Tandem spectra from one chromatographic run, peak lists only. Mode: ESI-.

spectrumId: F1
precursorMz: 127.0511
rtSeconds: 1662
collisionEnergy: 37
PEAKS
126.9054 | 100
END

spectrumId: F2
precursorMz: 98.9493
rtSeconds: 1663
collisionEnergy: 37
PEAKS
82.9543 | 4
98.9492 | 100
END

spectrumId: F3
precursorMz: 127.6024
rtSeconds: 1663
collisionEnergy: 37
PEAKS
64.7709 | 23
71.3090 | 100
92.9180 | 22
95.5198 | 22
100.4915 | 23
END

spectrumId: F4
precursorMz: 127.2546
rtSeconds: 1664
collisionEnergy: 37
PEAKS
126.9054 | 100
127.0488 | 1
END

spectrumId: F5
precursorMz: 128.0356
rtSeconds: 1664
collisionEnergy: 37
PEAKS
60.2401 | 15
69.2392 | 12
72.4062 | 19
82.3519 | 12
88.5878 | 13
128.0361 | 100
END

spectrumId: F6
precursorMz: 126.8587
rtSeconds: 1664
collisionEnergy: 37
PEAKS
126.9053 | 100
END

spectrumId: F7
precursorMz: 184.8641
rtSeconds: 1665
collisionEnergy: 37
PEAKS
55.9262 | 6
107.1433 | 6
126.9054 | 100
184.8641 | 52
END

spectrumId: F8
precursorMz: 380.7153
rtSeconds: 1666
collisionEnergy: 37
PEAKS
71.1109 | 2
126.9053 | 100
380.7155 | 10
END

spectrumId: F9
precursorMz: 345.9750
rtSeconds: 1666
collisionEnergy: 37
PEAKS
54.7834 | 23
60.2324 | 25
72.4150 | 38
81.1095 | 22
94.6545 | 23
100.9465 | 100
137.4430 | 25
294.2819 | 23
END

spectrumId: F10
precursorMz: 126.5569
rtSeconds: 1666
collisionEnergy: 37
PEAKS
126.9054 | 100
END

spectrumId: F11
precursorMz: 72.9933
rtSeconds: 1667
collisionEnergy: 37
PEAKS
72.1499 | 100
END

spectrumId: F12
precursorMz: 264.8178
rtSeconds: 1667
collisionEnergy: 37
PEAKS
54.6937 | 10
72.7960 | 10
76.7099 | 9
77.9185 | 10
82.3101 | 9
98.9494 | 100
126.9056 | 55
142.5110 | 11
162.2290 | 12
168.7626 | 10
222.3518 | 10
END

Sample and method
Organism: Mus musculus
MS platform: Thermo Q Exactive Plus Orbitrap
Sample: time: 60 min after glutamine; material: primary hepatocytes; treatment: 5 mM glutamine resupply after glutamine-free medium; genotype: wild type; chromatography: Other; HILICpak VT50 2D column (150 mm x 2.0 mm, 5 µm particle size, Shodex, Japan)
Project: GLS2KO vs WT mouse hepatocytes
Accession: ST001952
